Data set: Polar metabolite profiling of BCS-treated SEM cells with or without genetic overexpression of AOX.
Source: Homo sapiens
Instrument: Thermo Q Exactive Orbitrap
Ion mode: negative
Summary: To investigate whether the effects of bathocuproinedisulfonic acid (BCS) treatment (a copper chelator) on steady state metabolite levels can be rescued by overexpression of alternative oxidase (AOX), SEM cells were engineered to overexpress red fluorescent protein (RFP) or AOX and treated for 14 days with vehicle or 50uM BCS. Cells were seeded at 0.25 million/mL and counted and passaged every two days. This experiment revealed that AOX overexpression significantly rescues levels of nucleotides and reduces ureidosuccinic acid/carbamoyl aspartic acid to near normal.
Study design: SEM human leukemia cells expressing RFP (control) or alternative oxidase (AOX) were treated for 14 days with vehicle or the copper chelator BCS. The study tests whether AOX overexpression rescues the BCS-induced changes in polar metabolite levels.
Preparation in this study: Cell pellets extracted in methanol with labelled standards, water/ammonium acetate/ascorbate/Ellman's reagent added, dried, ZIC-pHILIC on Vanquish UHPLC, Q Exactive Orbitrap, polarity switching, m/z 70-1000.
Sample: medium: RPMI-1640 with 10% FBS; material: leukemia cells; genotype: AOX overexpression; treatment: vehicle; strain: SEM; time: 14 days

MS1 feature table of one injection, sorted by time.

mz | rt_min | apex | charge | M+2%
265.164 | 7.09 | 5.8e4 | - | -
535.981 | 7.09 | 5.5e4 | - | -
318.051 | 7.09 | 5.3e4 | - | -
240.059 | 7.09 | 5.1e4 | - | -
518.962 | 7.11 | 2.8e5 | 1 | 26
296.476 | 7.11 | 1.4e5 | - | -
533.984 | 7.11 | 1.1e5 | - | -
116.072 | 7.11 | 1.1e6 | - | -
126.905 | 7.11 | 9.6e5 | - | -
150.002 | 7.11 | 6.7e5 | - | -
318.932 | 7.11 | 2.7e5 | - | -
280.069 | 7.11 | 2.0e5 | - | -
579.001 | 7.11 | 1.8e5 | 1 | 14
334.990 | 7.11 | 1.8e5 | - | -
197.046 | 7.11 | 1.4e5 | - | -
149.046 | 7.11 | 9.9e4 | - | -
293.997 | 7.11 | 9.9e4 | - | -
571.015 | 7.11 | 6.8e4 | - | -
336.988 | 7.11 | 5.7e4 | - | -
502.980 | 7.13 | 9.1e4 | - | -
115.076 | 7.14 | 7.2e5 | - | -
191.028 | 7.14 | 1.8e5 | - | -
191.010 | 7.14 | 1.8e5 | - | -
241.035 | 7.14 | 1.3e5 | - | -
219.015 | 7.14 | 1.2e5 | - | -
237.487 | 7.14 | 9.5e4 | - | -
335.038 | 7.14 | 9.0e4 | - | -
252.486 | 7.14 | 8.0e4 | - | -
389.819 | 7.14 | 6.8e4 | - | -
197.913 | 7.14 | 5.5e4 | - | -
152.996 | 7.16 | 1.2e6 | - | -
426.937 | 7.16 | 1.1e6 | - | -
245.015 | 7.16 | 7.8e5 | - | -
123.015 | 7.16 | 6.8e5 | - | -
427.054 | 7.16 | 5.3e5 | - | -
168.984 | 7.16 | 5.2e5 | - | -
408.059 | 7.16 | 4.5e5 | - | -
115.004 | 7.16 | 4.5e5 | - | -
169.016 | 7.16 | 3.3e5 | - | -
172.024 | 7.16 | 3.2e5 | 1 | -
408.047 | 7.16 | 3.1e5 | - | -
151.026 | 7.16 | 3.0e5 | - | -
136.040 | 7.16 | 2.8e5 | - | -
390.049 | 7.16 | 2.6e5 | - | -
164.989 | 7.16 | 2.4e5 | - | -
349.014 | 7.16 | 2.3e5 | - | -
406.992 | 7.16 | 2.0e5 | - | -
339.200 | 7.16 | 1.7e5 | - | -
197.977 | 7.16 | 1.6e5 | - | -
423.059 | 7.16 | 1.5e5 | - | -
274.481 | 7.16 | 1.4e5 | - | -
407.062 | 7.16 | 1.3e5 | - | -
217.016 | 7.16 | 1.3e5 | - | -
207.023 | 7.16 | 1.2e5 | - | -
425.003 | 7.16 | 1.1e5 | - | -
167.988 | 7.16 | 1.1e5 | - | -
304.067 | 7.16 | 1.1e5 | - | -
389.052 | 7.16 | 1.1e5 | - | -
625.952 | 7.16 | 9.6e4 | - | -
248.080 | 7.16 | 8.8e4 | - | -
277.944 | 7.16 | 8.5e4 | - | -
375.037 | 7.16 | 7.8e4 | - | -
239.140 | 7.16 | 7.7e4 | - | -
190.949 | 7.16 | 7.7e4 | - | -
240.012 | 7.16 | 7.4e4 | - | -
418.043 | 7.16 | 6.6e4 | - | -
340.204 | 7.16 | 6.5e4 | - | -
421.002 | 7.16 | 6.1e4 | - | -
246.042 | 7.16 | 5.7e4 | - | -
422.062 | 7.16 | 5.5e4 | - | -
335.050 | 7.18 | 4.9e4 | - | -
124.023 | 7.19 | 5.0e5 | - | -
405.028 | 7.19 | 5.0e5 | 1 | 26
393.037 | 7.19 | 2.5e5 | 1 | -
158.127 | 7.19 | 1.5e5 | - | -
98.025 | 7.19 | 1.5e5 | - | -
135.945 | 7.19 | 1.4e5 | - | -
118.041 | 7.19 | 1.2e5 | - | -
129.023 | 7.19 | 9.8e4 | - | -
619.040 | 7.19 | 9.6e4 | - | -
121.082 | 7.19 | 7.0e4 | - | -
387.018 | 7.19 | 5.8e4 | - | -
608.975 | 7.19 | 5.4e4 | - | -
691.185 | 7.19 | 5.4e4 | - | -
319.987 | 7.19 | 5.0e4 | - | -
343.029 | 7.20 | 1.4e5 | - | -
112.988 | 7.21 | 5.3e5 | - | -
294.993 | 7.21 | 3.4e5 | - | -
422.004 | 7.21 | 9.6e4 | - | -
423.039 | 7.21 | 8.4e4 | - | -
345.023 | 7.21 | 7.9e4 | - | -
281.028 | 7.21 | 7.4e4 | - | -
402.107 | 7.21 | 6.5e4 | - | -
228.205 | 7.21 | 5.4e4 | - | -
261.006 | 7.21 | 5.0e4 | - | -
245.039 | 7.23 | 3.4e5 | - | -
547.028 | 7.23 | 5.6e4 | - | -
525.045 | 7.24 | 1.2e5 | - | -
187.061 | 7.24 | 7.5e4 | - | -
118.030 | 7.24 | 5.6e4 | - | -
